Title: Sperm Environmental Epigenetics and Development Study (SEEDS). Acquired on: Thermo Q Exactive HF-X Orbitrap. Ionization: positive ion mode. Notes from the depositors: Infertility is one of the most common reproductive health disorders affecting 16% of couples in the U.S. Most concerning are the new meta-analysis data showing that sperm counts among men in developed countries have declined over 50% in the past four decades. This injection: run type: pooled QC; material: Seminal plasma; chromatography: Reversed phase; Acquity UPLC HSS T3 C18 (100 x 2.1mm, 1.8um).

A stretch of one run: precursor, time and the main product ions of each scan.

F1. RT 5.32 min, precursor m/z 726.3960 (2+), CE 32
<mz>110.071 129.102 182.081 643.346 717.404 717.881 718.359 726.397 753.388 852.454</mz>
<intensity>0.10 0.20 0.08 0.07 0.15 0.26 0.07 1.00 0.07 0.07</intensity>

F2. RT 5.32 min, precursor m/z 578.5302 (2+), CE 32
<mz>84.045 84.081 88.039 110.072 129.102 130.050 133.061 136.076 147.076 572.251</mz>
<intensity>0.54 0.51 0.30 1.00 0.47 0.69 0.44 0.67 0.84 0.34</intensity>

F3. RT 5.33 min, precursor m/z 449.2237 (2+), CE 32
<mz>72.081 84.081 110.071 156.077 182.082 201.124 229.119 335.171 449.225 742.369</mz>
<intensity>0.51 0.06 0.40 0.35 0.09 0.15 0.09 0.12 1.00 0.06</intensity>

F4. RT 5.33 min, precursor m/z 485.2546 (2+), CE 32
<mz>70.065 72.081 84.045 84.080 86.096 110.072 129.102 201.123 478.925 485.255</mz>
<intensity>0.37 0.47 0.58 0.42 0.84 0.48 0.59 0.84 0.56 1.00</intensity>

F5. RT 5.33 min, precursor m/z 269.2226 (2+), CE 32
<mz>58.065 84.081 98.096 112.112 119.600 128.113 129.139 260.215 260.712 269.221</mz>
<intensity>0.44 1.00 0.53 0.81 0.63 1.00 0.44 0.60 0.43 0.72</intensity>

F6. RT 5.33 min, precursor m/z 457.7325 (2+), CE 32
<mz>72.081 84.045 84.081 86.097 110.072 129.102 136.076 195.087 324.145 342.159</mz>
<intensity>0.94 0.54 0.38 0.52 1.00 0.64 0.27 0.67 0.35 0.41</intensity>

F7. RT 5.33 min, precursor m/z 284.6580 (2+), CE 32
<mz>86.096 110.072 156.077 157.081 159.077 183.113 241.168 269.161 340.200 455.225</mz>
<intensity>1.00 0.35 0.81 0.06 0.06 0.05 0.06 0.07 0.09 0.20</intensity>

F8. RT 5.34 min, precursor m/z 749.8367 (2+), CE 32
<mz>129.102 136.076 193.089 216.098 221.093 741.348 745.617 745.873 746.128 1091.511</mz>
<intensity>0.23 1.00 0.16 0.25 0.31 0.17 0.18 0.32 0.21 0.15</intensity>

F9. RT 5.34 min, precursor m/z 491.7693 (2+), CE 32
<mz>72.081 84.045 84.081 86.097 110.071 116.071 129.102 460.103 478.115 491.771</mz>
<intensity>0.63 0.40 0.42 0.83 0.44 1.00 0.68 0.97 0.40 0.41</intensity>

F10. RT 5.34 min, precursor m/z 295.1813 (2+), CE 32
<mz>56.050 72.081 74.060 84.045 84.081 86.096 118.086 129.102 240.134 295.182</mz>
<intensity>0.23 0.40 0.75 0.52 0.26 0.20 0.26 1.00 0.36 0.23</intensity>

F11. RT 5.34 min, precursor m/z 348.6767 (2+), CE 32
<mz>70.065 84.081 110.071 120.081 204.134 219.627 231.113 235.119 341.194 348.676</mz>
<intensity>0.41 0.18 0.33 0.60 0.31 0.36 0.51 0.24 0.18 1.00</intensity>

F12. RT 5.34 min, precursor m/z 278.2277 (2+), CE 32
<mz>84.081 98.096 112.112 116.071 119.599 128.113 129.139 136.076 205.987 260.217</mz>
<intensity>0.65 0.47 0.57 0.72 0.39 1.00 0.60 0.82 0.49 0.37</intensity>

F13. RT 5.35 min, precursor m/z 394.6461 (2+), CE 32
<mz>72.081 74.060 84.044 102.055 110.072 120.065 130.065 156.077 186.126 483.146</mz>
<intensity>0.51 0.25 0.24 0.25 1.00 0.67 0.58 0.34 0.27 0.26</intensity>

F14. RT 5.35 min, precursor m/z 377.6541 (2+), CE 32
<mz>70.065 86.097 110.071 155.119 187.090 235.119 270.615 286.101 363.657 364.158</mz>
<intensity>0.91 0.22 0.35 0.18 0.31 0.34 0.41 0.17 1.00 0.32</intensity>

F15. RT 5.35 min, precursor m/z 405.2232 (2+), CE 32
<mz>70.065 84.081 86.096 110.071 119.821 129.101 136.074 156.077 201.124 302.796</mz>
<intensity>0.37 0.62 0.38 1.00 0.26 0.49 0.32 0.32 0.94 0.35</intensity>

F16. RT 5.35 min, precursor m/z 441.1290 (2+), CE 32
<mz>70.066 82.889 84.044 84.081 86.097 110.072 129.103 190.856 302.805 432.184</mz>
<intensity>0.61 0.43 0.61 0.67 0.75 1.00 0.56 0.44 0.70 0.51</intensity>

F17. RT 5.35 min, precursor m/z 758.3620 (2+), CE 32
<mz>110.071 129.102 169.586 302.807 499.957</mz>
<intensity>1.00 0.75 0.23 0.31 0.26</intensity>

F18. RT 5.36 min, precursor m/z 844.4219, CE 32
<mz>70.065 72.081 84.044 84.081 86.096 101.070 110.072 129.102 185.164 231.099</mz>
<intensity>0.47 0.49 0.51 0.35 1.00 0.45 0.97 0.53 0.35 0.33</intensity>

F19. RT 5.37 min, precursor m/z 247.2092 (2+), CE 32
<mz>84.081 84.960 85.028 86.031 112.113 183.113 184.912 232.926 238.697 239.199</mz>
<intensity>0.56 0.43 0.96 0.52 0.61 0.76 0.51 0.70 1.00 0.50</intensity>

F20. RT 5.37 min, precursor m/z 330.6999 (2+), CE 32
<mz>72.081 74.060 84.044 84.081 86.097 90.055 129.102 203.103 240.134 272.179</mz>
<intensity>0.76 0.89 0.46 0.44 0.27 0.64 1.00 0.40 0.25 0.70</intensity>

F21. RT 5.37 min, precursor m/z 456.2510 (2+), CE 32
<mz>86.096 88.039 110.071 129.102 201.123 229.118 248.158 266.161 456.251 683.385</mz>
<intensity>0.32 0.11 0.51 0.13 1.00 0.15 0.13 0.15 0.54 0.11</intensity>

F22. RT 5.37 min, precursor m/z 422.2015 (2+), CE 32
<mz>70.065 84.044 87.055 88.039 110.071 136.076 165.054 182.081 229.155 615.239</mz>
<intensity>1.00 0.15 0.28 0.21 0.12 0.33 0.27 0.64 0.30 0.16</intensity>

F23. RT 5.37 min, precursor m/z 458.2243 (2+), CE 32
<mz>84.081 86.096 88.040 110.072 111.075 129.103 201.123 202.127 203.129 686.379</mz>
<intensity>0.14 0.48 0.14 0.71 0.17 0.25 1.00 0.55 0.23 0.16</intensity>

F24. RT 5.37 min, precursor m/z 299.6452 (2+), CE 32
<mz>74.060 110.072 116.070 118.050 251.152 281.051 282.052 283.040 285.030 302.060</mz>
<intensity>0.20 0.59 0.25 0.17 0.24 1.00 0.28 0.48 0.31 0.28</intensity>

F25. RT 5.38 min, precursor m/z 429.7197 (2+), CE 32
<mz>84.044 84.081 86.097 88.039 110.072 129.102 259.176 424.562 429.718 470.241</mz>
<intensity>0.39 0.69 0.38 0.22 0.54 1.00 0.16 0.16 0.84 0.22</intensity>

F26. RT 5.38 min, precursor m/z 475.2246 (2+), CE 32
<mz>84.081 86.096 110.072 129.102 301.638 358.182 415.696 416.191 453.210 475.223</mz>
<intensity>0.19 0.14 0.25 0.16 0.15 0.38 0.49 0.23 0.19 1.00</intensity>

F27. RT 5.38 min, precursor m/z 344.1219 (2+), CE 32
<mz>70.029 74.024 110.072 130.066 159.092 188.071 253.094 321.120 344.121 368.120</mz>
<intensity>0.94 0.37 1.00 0.73 0.82 0.66 0.88 0.33 0.36 0.31</intensity>

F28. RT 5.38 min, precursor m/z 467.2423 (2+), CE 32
<mz>84.081 86.097 110.072 129.102 136.076 201.124 229.118 251.102 407.713 467.240</mz>
<intensity>0.24 0.36 0.30 0.37 0.39 0.30 0.18 0.27 0.35 1.00</intensity>

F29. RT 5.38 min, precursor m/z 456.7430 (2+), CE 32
<mz>86.096 88.039 110.071 129.102 201.123 202.127 229.118 248.158 266.161 385.220</mz>
<intensity>0.34 0.11 0.52 0.14 1.00 0.09 0.15 0.12 0.14 0.08</intensity>

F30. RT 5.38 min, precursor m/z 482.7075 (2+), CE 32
<mz>70.065 72.081 84.044 84.081 86.097 110.071 129.102 173.129 187.143 504.243</mz>
<intensity>0.31 0.52 0.36 0.26 1.00 0.39 0.35 0.80 0.36 0.30</intensity>

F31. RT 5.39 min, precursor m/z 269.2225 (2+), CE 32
<mz>58.065 84.081 86.097 110.071 112.112 129.138 260.210 260.711 269.223 281.161</mz>
<intensity>0.26 0.82 0.28 0.55 0.48 0.29 0.46 0.75 1.00 0.28</intensity>

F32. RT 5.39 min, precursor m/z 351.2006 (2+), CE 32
<mz>72.081 141.103 169.097 175.119 186.124 214.118 274.187 334.174 389.217 488.284</mz>
<intensity>0.57 0.18 0.19 0.31 0.85 0.18 1.00 0.22 0.18 0.32</intensity>

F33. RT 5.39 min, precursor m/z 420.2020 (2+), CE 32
<mz>72.081 84.045 86.096 110.071 127.087 130.050 186.124 417.532 488.897 489.230</mz>
<intensity>1.00 0.43 0.36 0.62 0.40 0.36 0.47 0.41 0.73 0.40</intensity>

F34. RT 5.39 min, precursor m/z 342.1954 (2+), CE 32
<mz>70.029 86.096 88.039 110.071 129.102 158.092 159.075 248.158 251.150 342.195</mz>
<intensity>0.28 0.39 0.40 1.00 0.41 0.38 0.28 0.29 0.30 0.42</intensity>

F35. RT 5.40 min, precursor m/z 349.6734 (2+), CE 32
<mz>84.044 86.096 110.072 129.102 203.104 261.061 270.589 327.658 328.160 349.675</mz>
<intensity>0.27 0.42 0.92 0.30 0.32 0.50 0.39 1.00 0.34 0.52</intensity>

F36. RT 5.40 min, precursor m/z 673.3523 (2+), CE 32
<mz>110.072 129.102 131.082 147.077 186.124 242.114 651.357 651.858 652.358 673.351</mz>
<intensity>0.11 0.49 0.21 0.11 0.12 0.14 1.00 0.72 0.26 0.15</intensity>

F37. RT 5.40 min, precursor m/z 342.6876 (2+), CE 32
<mz>70.029 86.096 87.055 88.040 110.072 129.103 159.075 167.067 251.154 342.689</mz>
<intensity>0.36 0.69 0.37 0.40 1.00 0.40 0.41 0.42 0.36 0.68</intensity>

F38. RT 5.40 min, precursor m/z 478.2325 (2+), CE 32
<mz>72.081 84.044 84.081 86.097 110.072 129.102 130.050 147.078 406.220 471.578</mz>
<intensity>0.82 0.41 0.48 0.55 1.00 0.82 0.35 0.27 0.26 0.18</intensity>

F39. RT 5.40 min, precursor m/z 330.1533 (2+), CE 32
<mz>72.081 74.060 84.045 84.081 86.097 90.055 129.102 203.105 272.180 371.223</mz>
<intensity>0.67 0.82 0.57 0.45 0.47 0.67 1.00 0.46 0.61 0.24</intensity>

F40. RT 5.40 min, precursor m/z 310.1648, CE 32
<mz>125.342 147.633 288.105 310.166</mz>
<intensity>0.35 0.30 0.30 1.00</intensity>

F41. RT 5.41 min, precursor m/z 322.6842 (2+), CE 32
<mz>86.097 188.071 189.075 190.078 207.104 208.884 218.871 276.126 300.104 304.118</mz>
<intensity>0.54 0.51 0.47 0.73 0.28 0.26 0.32 0.32 1.00 0.23</intensity>

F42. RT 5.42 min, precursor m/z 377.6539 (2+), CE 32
<mz>56.740 70.065 72.081 84.045 92.001 110.072 129.949 184.348 205.286 319.276</mz>
<intensity>0.37 0.60 0.58 0.60 0.40 1.00 0.39 0.45 0.45 0.49</intensity>

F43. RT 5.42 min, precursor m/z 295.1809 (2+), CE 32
<mz>73.787 73.794 156.848 161.107 161.130 240.271 262.891 279.997</mz>
<intensity>0.03 0.03 0.03 1.00 0.03 0.03 0.03 0.08</intensity>

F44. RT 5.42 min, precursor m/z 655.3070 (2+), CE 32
<mz>110.071 207.124 235.119 319.140 465.224 493.219 526.258 564.771 573.776 655.307</mz>
<intensity>0.44 0.12 0.10 0.11 0.07 0.07 0.07 0.13 0.07 1.00</intensity>

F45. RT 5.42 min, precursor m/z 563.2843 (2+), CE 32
<mz>84.045 84.081 86.096 102.055 110.072 129.102 130.050 147.077 184.108 563.287</mz>
<intensity>0.71 0.40 0.48 0.45 0.80 0.47 0.45 0.46 0.37 1.00</intensity>

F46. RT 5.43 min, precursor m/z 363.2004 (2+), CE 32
<mz>56.257 58.065 60.045 62.340 75.264 86.097 105.066 110.071 156.077 227.792</mz>
<intensity>0.20 0.18 0.32 0.21 0.20 0.23 0.30 0.66 1.00 0.22</intensity>

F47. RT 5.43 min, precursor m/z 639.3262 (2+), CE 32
<mz>101.071 110.071 129.103 130.050 147.076 185.164 631.800 632.051 632.654 639.318</mz>
<intensity>0.37 1.00 0.53 0.34 0.32 0.69 0.46 0.30 0.28 0.54</intensity>

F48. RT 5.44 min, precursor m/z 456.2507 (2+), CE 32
<mz>70.065 72.081 84.045 84.081 86.096 110.071 129.103 136.077 201.124 684.354</mz>
<intensity>0.21 0.46 0.26 0.44 0.58 1.00 0.33 0.19 0.97 0.18</intensity>

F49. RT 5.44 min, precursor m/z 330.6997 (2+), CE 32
<mz>84.044 86.096 98.984 106.049 110.072 116.071 130.993 187.145 197.129 211.038</mz>
<intensity>0.42 0.78 0.24 1.00 0.22 0.29 0.21 0.32 0.59 0.22</intensity>

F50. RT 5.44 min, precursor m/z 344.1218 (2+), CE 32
<mz>70.029 110.072 159.092 188.071 253.095 266.178 321.126 336.543 344.122 569.354</mz>
<intensity>0.40 1.00 0.50 0.66 0.40 0.40 0.41 0.34 0.37 0.39</intensity>

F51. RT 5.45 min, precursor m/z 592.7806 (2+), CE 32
<mz>84.044 86.097 110.072 129.102 187.108 215.102 583.777 592.784 751.374 756.362</mz>
<intensity>0.09 0.22 0.60 0.10 0.57 0.19 0.11 1.00 0.13 0.09</intensity>

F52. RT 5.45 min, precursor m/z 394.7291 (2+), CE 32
<mz>72.081 84.045 84.081 86.097 90.055 129.102 187.108 327.203 385.724 386.224</mz>
<intensity>1.00 0.19 0.23 0.31 0.30 0.65 0.23 0.37 0.64 0.24</intensity>

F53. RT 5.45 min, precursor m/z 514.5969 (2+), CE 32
<mz>72.081 84.045 84.081 86.096 101.071 102.055 110.071 129.102 136.076 185.164</mz>
<intensity>1.00 0.73 0.40 0.98 0.26 0.31 0.99 0.38 0.21 0.43</intensity>

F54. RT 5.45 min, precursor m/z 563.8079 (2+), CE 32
<mz>84.044 84.081 86.096 102.055 110.071 129.102 130.050 140.070 147.076 184.108</mz>
<intensity>0.90 0.48 0.74 0.59 1.00 0.57 0.59 0.40 0.62 0.42</intensity>

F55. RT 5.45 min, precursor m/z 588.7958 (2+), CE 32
<mz>84.045 84.081 86.096 101.071 110.071 129.102 130.050 185.165 708.357 708.686</mz>
<intensity>0.33 0.25 0.55 0.15 1.00 0.36 0.18 0.37 0.20 0.20</intensity>

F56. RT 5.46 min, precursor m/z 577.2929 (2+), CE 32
<mz>84.045 84.081 86.097 101.071 110.072 129.102 130.050 147.077 156.078 573.021</mz>
<intensity>0.61 0.40 0.63 0.27 1.00 0.45 0.28 0.30 0.29 0.38</intensity>

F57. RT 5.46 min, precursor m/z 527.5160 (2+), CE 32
<mz>84.045 84.081 86.097 101.071 110.071 129.102 130.050 136.076 185.164 243.134</mz>
<intensity>0.50 0.39 0.62 0.17 1.00 0.45 0.17 0.17 0.25 0.16</intensity>

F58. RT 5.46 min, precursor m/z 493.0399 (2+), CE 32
<mz>70.065 72.081 84.044 84.081 86.096 101.071 102.055 110.071 129.102 185.165</mz>
<intensity>0.26 1.00 0.61 0.42 0.96 0.25 0.23 0.73 0.44 0.41</intensity>

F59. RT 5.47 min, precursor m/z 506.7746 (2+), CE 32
<mz>86.096 87.055 110.071 129.102 201.123 229.118 266.161 447.247 497.769 506.776</mz>
<intensity>0.31 0.11 0.53 0.19 1.00 0.18 0.19 0.11 0.12 0.88</intensity>

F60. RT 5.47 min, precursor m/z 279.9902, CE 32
<mz>53.039 85.029 105.034 134.060 149.024 162.055 205.991 224.002 251.996 279.991</mz>
<intensity>0.02 0.03 1.00 0.02 0.04 0.03 0.02 0.02 0.02 0.05</intensity>
